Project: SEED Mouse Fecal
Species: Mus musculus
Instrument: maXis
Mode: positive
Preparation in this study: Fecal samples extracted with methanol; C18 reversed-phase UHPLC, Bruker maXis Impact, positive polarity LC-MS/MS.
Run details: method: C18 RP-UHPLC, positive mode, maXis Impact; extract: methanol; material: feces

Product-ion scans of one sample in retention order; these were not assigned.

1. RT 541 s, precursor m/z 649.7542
DOMINANT [>30%]: m/z 649.7538
INTERMEDIATE [5-30%]: m/z 123.0406 / 197.0768 / 647.4771
MINOR [<5%]: m/z 195.0974 / 137.0556 / 181.0822 / 179.1007 / 211.0906 / 329.1532 / 183.0603 / 237.1101 / 209.0791 / 133.0808

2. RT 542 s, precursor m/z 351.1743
DOMINANT [>30%]: m/z 349.1812 / 351.1755
INTERMEDIATE [5-30%]: m/z 209.0754 / 235.0926 / 291.1174 / 223.0879 / 123.0366 / 205.0788 / 293.1245 / 179.0639 / 235.1257 / 181.0873 / 90.9757 / 293.1679

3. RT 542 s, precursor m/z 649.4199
DOMINANT [>30%]: m/z 649.4185
INTERMEDIATE [5-30%]: m/z 123.0382 / 632.4003 / 631.8947 / 137.0546 / 632.1504 / 195.0954
MINOR [<5%]: m/z 181.0827 / 223.0927 / 237.1036 / 255.1186 / 647.4699 / 193.0798 / 211.0955

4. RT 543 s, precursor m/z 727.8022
DOMINANT [>30%]: m/z 727.8032
MINOR [<5%]: m/z 123.0389 / 725.9583 / 726.2105 / 711.4543 / 137.0546 / 133.0836 / 181.0798 / 252.8746 / 211.0888 / 89.0580 / 195.0959 / 711.0457 / 724.1989

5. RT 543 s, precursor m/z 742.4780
DOMINANT [>30%]: m/z 742.4787
INTERMEDIATE [5-30%]: m/z 740.4604 / 123.0407 / 740.6589 / 740.8654 / 740.7184
MINOR [<5%]: m/z 200.9517 / 197.0750 / 336.9229 / 740.9695 / 723.4547 / 193.0819 / 723.9656 / 137.0575

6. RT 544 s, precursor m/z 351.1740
DOMINANT [>30%]: m/z 349.1784
INTERMEDIATE [5-30%]: m/z 223.0901 / 293.1336 / 221.1138 / 209.0733 / 291.1152 / 237.1010 / 249.1423 / 235.0882
MINOR [<5%]: m/z 295.1365 / 205.0759 / 91.0530

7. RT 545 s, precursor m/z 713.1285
DOMINANT [>30%]: m/z 713.1268
MINOR [<5%]: m/z 710.7202 / 710.4545 / 711.4347 / 711.4747 / 123.0394 / 711.2311 / 711.0479 / 255.1162 / 710.9653 / 237.1062 / 184.8870 / 195.0987 / 137.0574

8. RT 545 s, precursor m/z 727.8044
DOMINANT [>30%]: m/z 727.8020
MINOR [<5%]: m/z 123.0398 / 184.8866 / 320.8619 / 133.0840 / 725.4377 / 712.4492 / 237.1084 / 711.0402 / 725.3715 / 724.4576 / 137.0562 / 181.0828 / 724.2038

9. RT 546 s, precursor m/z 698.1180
DOMINANT [>30%]: m/z 698.1190
MINOR [<5%]: m/z 123.0405 / 695.4324 / 197.0747 / 255.1170 / 679.4296 / 694.4468 / 311.1407 / 235.1299 / 253.1021 / 679.6760 / 137.0554 / 181.0842 / 271.1086

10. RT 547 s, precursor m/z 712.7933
DOMINANT [>30%]: m/z 712.7941
INTERMEDIATE [5-30%]: m/z 711.2242 / 710.4716 / 710.7194
MINOR [<5%]: m/z 710.9836 / 197.0790 / 237.1057 / 137.0555 / 709.2601 / 211.0911 / 668.7563 / 123.0402 / 255.1154 / 351.1732

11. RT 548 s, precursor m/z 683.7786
DOMINANT [>30%]: m/z 683.7769
INTERMEDIATE [5-30%]: m/z 123.0418
MINOR [<5%]: m/z 137.0546 / 680.1808 / 181.0796 / 681.4227 / 179.0632 / 197.0746 / 223.0889 / 209.0754 / 235.1280 / 237.1088 / 668.6701 / 680.4228

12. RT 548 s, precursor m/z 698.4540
DOMINANT [>30%]: m/z 698.4528
INTERMEDIATE [5-30%]: m/z 679.6813 / 679.9275
MINOR [<5%]: m/z 226.9489 / 295.1409 / 158.9629 / 181.0794 / 237.1073 / 123.0394 / 680.1855 / 329.1513 / 685.0322 / 679.4397 / 343.1731

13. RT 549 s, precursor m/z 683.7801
DOMINANT [>30%]: m/z 683.7775
INTERMEDIATE [5-30%]: m/z 123.0397 / 668.6731
MINOR [<5%]: m/z 668.9192 / 680.4268 / 195.0966 / 209.0740 / 137.0537 / 680.1776 / 237.1061 / 255.1215 / 121.0631 / 669.1730 / 177.0874

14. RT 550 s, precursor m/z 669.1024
DOMINANT [>30%]: m/z 669.1008
INTERMEDIATE [5-30%]: m/z 195.0974
MINOR [<5%]: m/z 667.4157 / 237.1064 / 193.0797 / 123.0436 / 197.0755 / 226.9528 / 667.3284 / 184.8844 / 165.0495 / 200.9490 / 137.0526 / 329.1490

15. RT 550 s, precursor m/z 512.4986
DOMINANT [>30%]: m/z 256.2598 / 283.2602 / 512.4977
INTERMEDIATE [5-30%]: m/z 284.2635 / 257.2644 / 142.9359 / 228.2293 / 123.0399 / 274.2720 / 137.0569 / 181.0816 / 193.0805 / 195.0951 / 237.1081

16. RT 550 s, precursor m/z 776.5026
DOMINANT [>30%]: m/z 776.5000
MINOR [<5%]: m/z 200.9474 / 438.2810 / 496.3185 / 774.5963 / 774.4863 / 329.1529 / 772.8881 / 336.9241 / 773.5749 / 773.3973 / 727.7988 / 774.6434 / 191.1248

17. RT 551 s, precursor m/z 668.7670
DOMINANT [>30%]: m/z 668.7654
INTERMEDIATE [5-30%]: m/z 123.0408 / 137.0555 / 197.0750
MINOR [<5%]: m/z 200.9486 / 667.2117 / 226.9539 / 295.1544 / 666.4355 / 209.0735 / 329.1535 / 223.0947 / 235.1280 / 666.9373

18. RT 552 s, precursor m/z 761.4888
DOMINANT [>30%]: m/z 761.4888
INTERMEDIATE [5-30%]: m/z 758.0118 / 758.5128 / 759.0115
MINOR [<5%]: m/z 757.5174 / 123.0397 / 211.0923 / 226.9462 / 137.0567 / 195.0955 / 181.0775 / 759.9813 / 759.5319 / 758.2710

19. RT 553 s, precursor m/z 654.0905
DOMINANT [>30%]: m/z 654.0898
INTERMEDIATE [5-30%]: m/z 635.6528 / 635.9023 / 635.3997 / 123.0406 / 137.0550 / 636.1529 / 211.0910 / 652.4352 / 351.1761
MINOR [<5%]: m/z 237.1056 / 195.0992 / 181.0802 / 237.1402

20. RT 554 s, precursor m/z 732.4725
DOMINANT [>30%]: m/z 732.4730
MINOR [<5%]: m/z 729.4742 / 181.0809 / 123.0407 / 730.4526 / 729.7068 / 718.4392 / 193.0807 / 715.9540 / 237.1083 / 730.1169 / 195.0984 / 197.0777 / 729.3748

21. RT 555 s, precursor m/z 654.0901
DOMINANT [>30%]: m/z 654.0908 / 635.9029 / 635.6486
INTERMEDIATE [5-30%]: m/z 635.4006 / 636.1586 / 123.0399 / 197.0746 / 195.0977 / 295.1487 / 211.0878 / 209.0760 / 651.3870 / 652.1769 / 237.1037

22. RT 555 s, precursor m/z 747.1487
DOMINANT [>30%]: m/z 747.1494
INTERMEDIATE [5-30%]: m/z 743.4686 / 200.9486 / 744.9818
MINOR [<5%]: m/z 745.5126 / 209.0759 / 727.4533 / 743.8725 / 743.9882 / 744.2587 / 744.7211 / 745.4658 / 387.1969 / 743.6809

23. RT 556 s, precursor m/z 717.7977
DOMINANT [>30%]: m/z 717.7976
INTERMEDIATE [5-30%]: m/z 716.2007
MINOR [<5%]: m/z 715.9521 / 123.0391 / 705.4395 / 699.4576 / 705.2375 / 699.7114 / 714.4483 / 714.6423 / 211.0904 / 195.0944 / 715.5186 / 226.9474

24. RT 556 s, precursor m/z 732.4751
DOMINANT [>30%]: m/z 732.4748
INTERMEDIATE [5-30%]: m/z 716.2010
MINOR [<5%]: m/z 137.0551 / 123.0399 / 195.0974 / 730.4583 / 197.0775 / 729.4862 / 729.3990 / 729.7126 / 255.1157 / 730.5331 / 722.0173 / 200.9507

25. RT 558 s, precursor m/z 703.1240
DOMINANT [>30%]: m/z 703.1206
INTERMEDIATE [5-30%]: m/z 699.9596 / 699.7082
MINOR [<5%]: m/z 700.4679 / 226.9492 / 123.0395 / 683.1776 / 699.4621 / 137.0564 / 688.7010 / 184.8867 / 255.1149 / 700.2097 / 200.9481

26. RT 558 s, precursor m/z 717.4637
DOMINANT [>30%]: m/z 717.4632
INTERMEDIATE [5-30%]: m/z 714.4484
MINOR [<5%]: m/z 699.4615 / 705.1937 / 237.1040 / 715.9403 / 683.4324 / 209.0758 / 705.4471 / 137.0549 / 197.0732 / 123.0399 / 174.9503 / 310.9250

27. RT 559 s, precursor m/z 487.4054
DOMINANT [>30%]: m/z 487.4059
INTERMEDIATE [5-30%]: m/z 485.3871 / 123.0383
MINOR [<5%]: m/z 137.0555 / 209.0758 / 195.0962 / 197.0738 / 181.0803 / 223.0895 / 485.2386 / 226.9453 / 255.1163 / 283.1111 / 123.0777

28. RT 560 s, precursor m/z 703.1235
DOMINANT [>30%]: m/z 703.1230
INTERMEDIATE [5-30%]: m/z 699.9582 / 699.7125 / 683.1791 / 226.9487 / 700.2073 / 682.9349 / 683.4307 / 699.4486
MINOR [<5%]: m/z 701.5278 / 137.0559 / 683.6876 / 255.1131 / 700.7152

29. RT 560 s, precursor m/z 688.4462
DOMINANT [>30%]: m/z 688.4482
INTERMEDIATE [5-30%]: m/z 672.4219 / 123.0393 / 685.4275 / 672.1722 / 671.9244
MINOR [<5%]: m/z 237.1058 / 686.4428 / 685.3630 / 181.0821 / 295.1477 / 226.9484 / 195.0956 / 369.1870

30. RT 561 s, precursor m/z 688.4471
DOMINANT [>30%]: m/z 688.4466
INTERMEDIATE [5-30%]: m/z 672.4238 / 123.0397 / 671.9231 / 672.1711 / 685.4251
MINOR [<5%]: m/z 226.9465 / 181.0799 / 137.0546 / 686.4237 / 672.6771 / 251.1237 / 685.5281 / 329.1523

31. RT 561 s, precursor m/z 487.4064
DOMINANT [>30%]: m/z 487.4055
INTERMEDIATE [5-30%]: m/z 485.3881 / 123.0407 / 181.0802 / 209.0792
MINOR [<5%]: m/z 137.0546 / 223.0890 / 237.1061 / 158.9622 / 195.0954 / 197.0760 / 255.1174 / 90.9753 / 485.2626

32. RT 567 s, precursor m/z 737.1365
DOMINANT [>30%]: m/z 737.1412
MINOR [<5%]: m/z 226.9458 / 719.6931 / 137.0529 / 195.0952 / 735.5095 / 735.4736 / 719.4462 / 237.1065 / 123.0390 / 209.0707 / 255.1144 / 253.0987 / 735.6183

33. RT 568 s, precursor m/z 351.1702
DOMINANT [>30%]: m/z 349.1755
INTERMEDIATE [5-30%]: m/z 351.1712 / 181.0773 / 293.1258 / 349.2636 / 237.1058 / 235.1232 / 123.0403 / 179.0631
MINOR [<5%]: m/z 291.1522 / 223.0842 / 205.0797 / 221.1106 / 163.0724

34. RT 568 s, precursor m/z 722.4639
DOMINANT [>30%]: m/z 722.4641
INTERMEDIATE [5-30%]: m/z 719.6967 / 719.9523 / 719.4463 / 720.1958
MINOR [<5%]: m/z 123.0377 / 708.6933 / 708.4413 / 181.0780 / 200.9459 / 211.0908 / 709.1917 / 720.4404 / 311.1395

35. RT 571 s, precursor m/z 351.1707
DOMINANT [>30%]: m/z 349.1788
INTERMEDIATE [5-30%]: m/z 351.1745 / 293.1299 / 291.1124 / 123.0362 / 237.1031
MINOR [<5%]: m/z 165.0868 / 223.0898 / 193.0795 / 235.1283 / 163.0683 / 233.1094 / 291.1497 / 90.9761

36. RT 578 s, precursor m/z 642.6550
DOMINANT [>30%]: m/z 640.4321 / 642.6549 / 640.9361
INTERMEDIATE [5-30%]: m/z 123.0390 / 200.9495 / 181.0780 / 197.0737 / 329.1520 / 137.0549 / 193.0806 / 251.1200 / 255.1177 / 195.0940 / 267.1131

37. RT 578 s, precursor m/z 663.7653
DOMINANT [>30%]: m/z 663.7664
INTERMEDIATE [5-30%]: m/z 123.0396 / 183.0579 / 329.1536 / 193.0818 / 255.1174 / 660.9069 / 661.5255 / 197.0734 / 320.8607 / 631.3995 / 221.1098 / 660.4090 / 200.9476

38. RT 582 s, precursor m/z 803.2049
DOMINANT [>30%]: m/z 803.2064
MINOR [<5%]: m/z 226.9457 / 800.5175 / 799.8420 / 800.1750 / 123.0387 / 801.0085 / 200.9478 / 799.5042 / 211.0895 / 801.3756 / 181.0797 / 801.5241 / 800.3611

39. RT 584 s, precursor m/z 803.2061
DOMINANT [>30%]: m/z 803.2072
MINOR [<5%]: m/z 799.8448 / 800.1778 / 799.5053 / 800.5135 / 800.8463 / 181.0806 / 800.3627 / 801.3378 / 226.9473 / 801.4026 / 237.1039 / 123.0406 / 801.4903

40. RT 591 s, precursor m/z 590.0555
DOMINANT [>30%]: m/z 587.5399 / 590.0555 / 588.5441
INTERMEDIATE [5-30%]: m/z 123.0391 / 329.1532
MINOR [<5%]: m/z 181.0805 / 252.8709 / 197.0754 / 137.0540 / 184.8837 / 195.0957 / 193.0818 / 255.1168 / 271.1097

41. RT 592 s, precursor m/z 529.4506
DOMINANT [>30%]: m/z 529.4510
INTERMEDIATE [5-30%]: m/z 527.4349 / 123.0393 / 226.9480 / 158.9608 / 137.0547
MINOR [<5%]: m/z 181.0803 / 197.0749 / 90.9757 / 193.0791 / 209.0738 / 195.0974 / 211.0913 / 223.0894

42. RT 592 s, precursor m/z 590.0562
DOMINANT [>30%]: m/z 587.5392 / 588.5426 / 590.0547
INTERMEDIATE [5-30%]: m/z 123.0394 / 181.0789 / 197.0735
MINOR [<5%]: m/z 329.1505 / 255.1162 / 252.8712 / 137.0546 / 179.0648 / 209.0740 / 165.0492 / 320.8565

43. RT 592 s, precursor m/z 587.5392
DOMINANT [>30%]: m/z 587.5397
INTERMEDIATE [5-30%]: m/z 585.4761 / 123.0390 / 329.1502 / 255.1157
MINOR [<5%]: m/z 137.0542 / 197.0778 / 181.0792 / 193.0811 / 195.0950 / 295.1473 / 221.1120 / 529.4458 / 209.0768

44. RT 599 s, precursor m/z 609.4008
DOMINANT [>30%]: m/z 609.4019
INTERMEDIATE [5-30%]: m/z 200.9499 / 607.8956 / 123.0398 / 209.0755 / 195.0931
MINOR [<5%]: m/z 137.0551 / 336.9200 / 181.0800 / 251.1215 / 193.0811 / 307.1468 / 226.9479 / 197.0730

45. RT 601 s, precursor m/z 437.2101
DOMINANT [>30%]: m/z 184.8872 / 123.0389 / 193.0805 / 237.1067 / 209.0761 / 235.1241 / 267.1162 / 179.0659 / 252.8740 / 435.2340 / 221.1099
INTERMEDIATE [5-30%]: m/z 185.8864 / 307.1469 / 179.1031

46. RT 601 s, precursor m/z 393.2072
DOMINANT [>30%]: m/z 393.2039
INTERMEDIATE [5-30%]: m/z 391.2345 / 90.9751 / 123.0385 / 209.0757 / 335.1840 / 221.1115 / 319.1780 / 223.0933 / 333.1638 / 163.0724 / 279.1531 / 305.1664 / 333.1992

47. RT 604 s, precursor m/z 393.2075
DOMINANT [>30%]: m/z 393.2029
INTERMEDIATE [5-30%]: m/z 391.1957 / 391.2369 / 90.9742 / 335.1681 / 333.1649 / 391.1617 / 333.1981 / 336.1795 / 221.1107 / 193.0795 / 390.2565 / 237.1434 / 179.0637

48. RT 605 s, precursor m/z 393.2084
DOMINANT [>30%]: m/z 393.2048
INTERMEDIATE [5-30%]: m/z 335.1811 / 333.1985 / 123.0396 / 391.1966 / 391.2366 / 279.1541 / 163.0704 / 333.1575 / 223.0906 / 193.0810 / 221.1107 / 237.1044 / 177.0881

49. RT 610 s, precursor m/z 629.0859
DOMINANT [>30%]: m/z 629.0854
INTERMEDIATE [5-30%]: m/z 627.5234 / 123.0397 / 181.0814
MINOR [<5%]: m/z 226.9494 / 627.4029 / 329.1530 / 195.0941 / 295.1483 / 158.9614 / 193.0810 / 197.0743 / 137.0546 / 223.0884

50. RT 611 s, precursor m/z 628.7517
DOMINANT [>30%]: m/z 628.7501
MINOR [<5%]: m/z 123.0393 / 255.1158 / 329.1513 / 137.0542 / 209.0747 / 237.1069 / 325.1595 / 223.0910 / 195.0941 / 181.0829 / 193.0781 / 211.0900 / 625.5043

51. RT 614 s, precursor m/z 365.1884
DOMINANT [>30%]: m/z 90.9752 / 158.9608
INTERMEDIATE [5-30%]: m/z 365.1881 / 363.1698 / 184.8843 / 193.0831 / 123.0393 / 237.1072 / 307.1483 / 226.9464 / 363.2430 / 363.2090 / 293.1330 / 121.0613

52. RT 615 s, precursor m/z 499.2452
DOMINANT [>30%]: m/z 158.9618 / 181.0814 / 123.0396 / 226.9474 / 237.1067 / 197.0758
INTERMEDIATE [5-30%]: m/z 235.1272 / 90.9758 / 295.1505 / 137.0558 / 253.1002 / 497.2664 / 267.1172 / 223.0929

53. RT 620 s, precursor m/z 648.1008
DOMINANT [>30%]: m/z 648.0997
INTERMEDIATE [5-30%]: m/z 329.1534
MINOR [<5%]: m/z 123.0403 / 197.0774 / 644.6792 / 137.0552 / 585.5175 / 237.1059 / 645.5276 / 181.0809 / 631.4070 / 255.1169 / 644.9318 / 209.0748

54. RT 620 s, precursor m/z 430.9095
DOMINANT [>30%]: m/z 158.9620 / 226.9480 / 90.9752
INTERMEDIATE [5-30%]: m/z 123.0392 / 197.0760 / 209.0753 / 184.8869 / 429.3112 / 181.0818 / 223.0920 / 255.1185 / 237.1053 / 297.1269 / 137.0535

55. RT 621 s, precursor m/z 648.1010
DOMINANT [>30%]: m/z 648.0996
MINOR [<5%]: m/z 123.0399 / 197.0745 / 255.1171 / 181.0810 / 137.0550 / 329.1560 / 644.9341 / 645.1827 / 209.0756 / 645.5323 / 646.5297 / 179.0673 / 585.5181

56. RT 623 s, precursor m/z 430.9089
DOMINANT [>30%]: m/z 158.9619 / 90.9753 / 226.9501 / 123.0387
INTERMEDIATE [5-30%]: m/z 197.0765 / 209.0771 / 181.0809 / 429.2099 / 184.8875 / 183.0576 / 429.3166 / 375.2087 / 224.0943 / 255.1177

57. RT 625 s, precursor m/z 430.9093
DOMINANT [>30%]: m/z 158.9617 / 90.9754 / 123.0391 / 226.9476
INTERMEDIATE [5-30%]: m/z 429.3095 / 193.0797 / 209.0760 / 184.8851 / 429.2483 / 181.0820 / 373.2303 / 255.1156 / 223.0889 / 162.9898

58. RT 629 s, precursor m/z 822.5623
DOMINANT [>30%]: m/z 822.5616
MINOR [<5%]: m/z 819.5375 / 819.2133 / 123.0393 / 818.8813 / 820.5339 / 820.6832 / 775.1827 / 819.8760 / 804.5276 / 800.4995 / 820.2927 / 211.0929 / 815.5165

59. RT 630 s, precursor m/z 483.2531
DOMINANT [>30%]: m/z 123.0394 / 481.2581 / 223.0917 / 237.1069 / 181.0812 / 193.0822 / 235.1280 / 209.0758
INTERMEDIATE [5-30%]: m/z 295.1506 / 163.0709 / 483.2468 / 179.0665 / 195.0978 / 251.1224

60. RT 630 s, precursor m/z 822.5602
DOMINANT [>30%]: m/z 822.5605
MINOR [<5%]: m/z 819.2079 / 226.9466 / 820.5336 / 818.8835 / 819.5424 / 812.8770 / 820.7969 / 443.2237 / 811.3782 / 271.1130 / 813.0060 / 818.7679 / 216.9172

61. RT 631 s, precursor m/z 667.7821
DOMINANT [>30%]: m/z 667.7828
INTERMEDIATE [5-30%]: m/z 226.9481 / 123.0402
MINOR [<5%]: m/z 181.0822 / 197.0766 / 158.9614 / 137.0576 / 295.1490 / 195.0972 / 255.1143 / 648.4242 / 267.1153 / 209.0779 / 237.1059

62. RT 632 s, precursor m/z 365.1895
DOMINANT [>30%]: m/z 90.9760 / 158.9629
INTERMEDIATE [5-30%]: m/z 123.0403 / 307.1483 / 365.1866 / 237.1082 / 235.1280 / 223.0911 / 363.1743 / 184.8853 / 226.9460 / 295.1115 / 221.1148 / 209.0765

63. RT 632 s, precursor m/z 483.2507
DOMINANT [>30%]: m/z 481.2589 / 123.0402 / 237.1088 / 181.0829 / 195.0980 / 209.0740 / 295.1501 / 223.0917 / 483.2461 / 193.0817
INTERMEDIATE [5-30%]: m/z 221.1126 / 277.1398 / 235.1291 / 163.0710

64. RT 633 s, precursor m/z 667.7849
DOMINANT [>30%]: m/z 667.7830
MINOR [<5%]: m/z 123.0399 / 237.1071 / 226.9486 / 295.1487 / 137.0548 / 329.1564 / 158.9622 / 209.0762 / 181.0808 / 221.1147 / 197.0774 / 195.0973 / 235.1297

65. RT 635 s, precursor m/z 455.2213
DOMINANT [>30%]: m/z 123.0406 / 209.0766 / 137.0565
INTERMEDIATE [5-30%]: m/z 181.0827 / 251.1240 / 255.1189 / 267.1183 / 193.0822 / 223.0916 / 195.0970 / 235.1280 / 183.0605 / 455.2195 / 179.1021

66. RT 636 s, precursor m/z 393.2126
DOMINANT [>30%]: m/z 393.2068
INTERMEDIATE [5-30%]: m/z 391.2362 / 209.0763 / 191.0648 / 391.1946 / 123.0404 / 333.1988 / 90.9771 / 333.1718 / 261.1420 / 195.0999
MINOR [<5%]: m/z 163.0715 / 223.0923 / 205.0825

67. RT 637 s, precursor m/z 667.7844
DOMINANT [>30%]: m/z 667.7838
MINOR [<5%]: m/z 226.9501 / 237.1071 / 181.0822 / 123.0384 / 158.9621 / 363.1734 / 197.0755 / 329.1528 / 255.1200 / 211.0919 / 325.1570 / 195.0964 / 193.0849

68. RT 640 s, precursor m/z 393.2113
DOMINANT [>30%]: m/z 393.2081
INTERMEDIATE [5-30%]: m/z 391.2377 / 391.2011 / 335.1786 / 123.0396 / 209.0755 / 193.0812 / 223.0899 / 333.1639 / 121.0607 / 195.0974 / 221.1139 / 307.1475
MINOR [<5%]: m/z 207.0990

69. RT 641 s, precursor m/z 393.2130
DOMINANT [>30%]: m/z 393.2074
INTERMEDIATE [5-30%]: m/z 391.2050 / 123.0391 / 391.2391 / 335.1795 / 223.0938 / 221.1133 / 193.0815 / 209.0772 / 323.1437 / 205.0820 / 291.1572
MINOR [<5%]: m/z 251.1189 / 163.0715

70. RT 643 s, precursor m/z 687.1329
DOMINANT [>30%]: m/z 687.1321
INTERMEDIATE [5-30%]: m/z 685.4364 / 123.0400
MINOR [<5%]: m/z 685.3615 / 685.5696 / 329.1544 / 137.0561 / 685.6273 / 255.1184 / 237.1082 / 684.7071 / 253.1026 / 684.4633 / 369.1879

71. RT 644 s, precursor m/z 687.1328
DOMINANT [>30%]: m/z 687.1321
INTERMEDIATE [5-30%]: m/z 685.4354
MINOR [<5%]: m/z 123.0406 / 329.1558 / 137.0555 / 685.5736 / 195.0969 / 685.3717 / 197.0751 / 209.0761 / 237.1087 / 295.1499 / 181.0823 / 684.7094

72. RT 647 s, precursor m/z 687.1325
DOMINANT [>30%]: m/z 687.1326
MINOR [<5%]: m/z 685.4332 / 123.0412 / 684.7098 / 329.1525 / 197.0760 / 685.5712 / 137.0544 / 195.0968 / 237.1110 / 684.9650 / 685.2097 / 627.5678 / 684.4568

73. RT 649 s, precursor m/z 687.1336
DOMINANT [>30%]: m/z 687.1332
MINOR [<5%]: m/z 685.4390 / 684.7059 / 684.4557 / 684.9627 / 685.5717 / 123.0411 / 329.1554 / 685.3547 / 255.1196 / 181.0824 / 197.0791 / 685.2163 / 627.5704

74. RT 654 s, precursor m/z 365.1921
DOMINANT [>30%]: m/z 90.9761 / 158.9640 / 365.1902
INTERMEDIATE [5-30%]: m/z 363.2116 / 363.1783 / 237.1122 / 209.0746 / 307.1528 / 363.2535 / 226.9485 / 277.1788 / 293.1308 / 193.0816 / 305.1333

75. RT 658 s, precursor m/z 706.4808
DOMINANT [>30%]: m/z 706.4808
MINOR [<5%]: m/z 123.0408 / 329.1564 / 226.9494 / 403.1941 / 181.0828 / 197.0753 / 195.0967 / 686.7922 / 237.1119 / 251.1218 / 271.1125 / 311.1454 / 255.1171

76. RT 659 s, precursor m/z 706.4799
DOMINANT [>30%]: m/z 706.4814
MINOR [<5%]: m/z 123.0412 / 226.9500 / 329.1571 / 211.0948 / 255.1196 / 703.4662 / 197.0775 / 237.1115 / 158.9637 / 181.0816 / 703.5057 / 293.1352 / 137.0553

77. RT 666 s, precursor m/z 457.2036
DOMINANT [>30%]: m/z 123.0409 / 255.1199 / 137.0557 / 209.0792 / 193.0839 / 269.1362
INTERMEDIATE [5-30%]: m/z 197.0772 / 237.1079 / 181.0814 / 121.0608 / 251.1244 / 179.0675 / 223.0934 / 183.0611

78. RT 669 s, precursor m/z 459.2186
DOMINANT [>30%]: m/z 123.0405 / 181.0823 / 137.0557 / 197.0792 / 255.1197
INTERMEDIATE [5-30%]: m/z 183.0608 / 193.0824 / 269.1346 / 195.1000 / 121.0612 / 253.1022 / 209.0777 / 237.1060 / 179.0669

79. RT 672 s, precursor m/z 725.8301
DOMINANT [>30%]: m/z 725.8287
INTERMEDIATE [5-30%]: m/z 685.4341 / 686.4393
MINOR [<5%]: m/z 123.0410 / 181.0825 / 237.1092 / 137.0574 / 195.0970 / 687.4404 / 706.1448 / 197.0779 / 329.1546 / 255.1204 / 251.1222

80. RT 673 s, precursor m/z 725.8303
DOMINANT [>30%]: m/z 725.8292
INTERMEDIATE [5-30%]: m/z 685.4359
MINOR [<5%]: m/z 686.4404 / 123.0416 / 197.0777 / 137.0560 / 181.0829 / 253.1018 / 237.1082 / 687.4456 / 223.0949 / 193.0829 / 255.1202 / 381.1851

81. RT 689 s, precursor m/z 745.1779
DOMINANT [>30%]: m/z 745.1777
MINOR [<5%]: m/z 743.5006 / 197.0774 / 742.9979 / 123.0423 / 181.0828 / 743.2543 / 255.1188 / 329.1570 / 743.3730 / 311.1431 / 137.0554 / 295.1505 / 237.1094

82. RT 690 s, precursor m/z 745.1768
DOMINANT [>30%]: m/z 745.1777
MINOR [<5%]: m/z 123.0410 / 743.4985 / 137.0566 / 743.6223 / 329.1586 / 195.0968 / 255.1230 / 181.0833 / 221.1144 / 197.0766 / 237.1085 / 385.1818 / 741.6688

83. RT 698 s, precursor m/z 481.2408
DOMINANT [>30%]: m/z 123.0409 / 181.0824 / 237.1094 / 221.1134 / 235.1300 / 223.0930 / 479.2621 / 193.0828 / 351.1773
INTERMEDIATE [5-30%]: m/z 137.0566 / 295.1527 / 209.0793 / 251.1244 / 163.0720

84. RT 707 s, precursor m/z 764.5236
DOMINANT [>30%]: m/z 764.5244
MINOR [<5%]: m/z 123.0412 / 137.0572 / 385.1858 / 329.1547 / 197.0784 / 211.0963 / 195.0999 / 181.0836 / 747.0010 / 403.1924 / 255.1197 / 747.2484 / 223.0952

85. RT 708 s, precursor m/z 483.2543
DOMINANT [>30%]: m/z 123.0410 / 237.1081 / 223.0928 / 181.0828 / 481.2613 / 193.0830 / 209.0779 / 137.0560 / 197.0798 / 255.1195 / 483.2518
INTERMEDIATE [5-30%]: m/z 295.1509 / 221.1141 / 183.0628

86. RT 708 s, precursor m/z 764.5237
DOMINANT [>30%]: m/z 764.5253
MINOR [<5%]: m/z 123.0412 / 403.1959 / 197.0783 / 387.1974 / 195.0995 / 329.1541 / 137.0563 / 762.4913 / 762.2656 / 209.0770 / 237.1094 / 181.0859 / 253.1017

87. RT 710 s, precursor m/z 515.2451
DOMINANT [>30%]: m/z 123.0411 / 181.0824 / 255.1188 / 137.0554 / 197.0777 / 195.0983 / 256.2639
INTERMEDIATE [5-30%]: m/z 209.0774 / 237.1101 / 179.0678 / 267.1193 / 512.5035 / 183.0599 / 283.2637

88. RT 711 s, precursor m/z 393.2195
DOMINANT [>30%]: m/z 391.2439 / 237.1091 / 391.2081 / 209.0771 / 333.1642 / 193.0813 / 123.0415 / 223.0952 / 277.1414 / 263.1624 / 137.0574
INTERMEDIATE [5-30%]: m/z 203.1066 / 335.1838 / 191.0267

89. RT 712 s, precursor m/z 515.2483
DOMINANT [>30%]: m/z 123.0414 / 137.0559 / 181.0826 / 255.1206 / 197.0773 / 209.0771 / 512.4989 / 283.2633 / 193.0833
INTERMEDIATE [5-30%]: m/z 256.2640 / 237.1080 / 513.2667 / 195.0984 / 267.1210

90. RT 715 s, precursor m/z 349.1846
DOMINANT [>30%]: m/z 349.1827
INTERMEDIATE [5-30%]: m/z 347.1682 / 347.2505
MINOR [<5%]: m/z 293.1362 / 347.2150 / 291.1186 / 235.0879 / 179.0683 / 163.0684 / 223.0971 / 265.1038 / 193.0833 / 277.1373 / 293.1712

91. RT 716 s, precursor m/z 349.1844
DOMINANT [>30%]: m/z 349.1828
INTERMEDIATE [5-30%]: m/z 291.1562
MINOR [<5%]: m/z 347.2153 / 347.1767 / 293.1342 / 235.1301 / 347.2550 / 235.0922 / 209.0763 / 221.1129 / 193.0822 / 223.0925 / 181.0833 / 293.1729

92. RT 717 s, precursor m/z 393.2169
DOMINANT [>30%]: m/z 391.2426 / 391.2067 / 223.0918 / 193.0835 / 335.1814 / 209.0770 / 307.1492 / 333.2099 / 123.0414 / 237.1093 / 125.0200 / 277.1779
INTERMEDIATE [5-30%]: m/z 333.1638 / 181.0813

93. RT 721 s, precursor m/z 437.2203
DOMINANT [>30%]: m/z 123.0404 / 209.0770 / 193.0815 / 121.0633 / 435.2039 / 181.0814 / 137.0572 / 179.0673 / 221.1164 / 251.1249 / 235.1287 / 435.2632 / 237.1063 / 251.0909
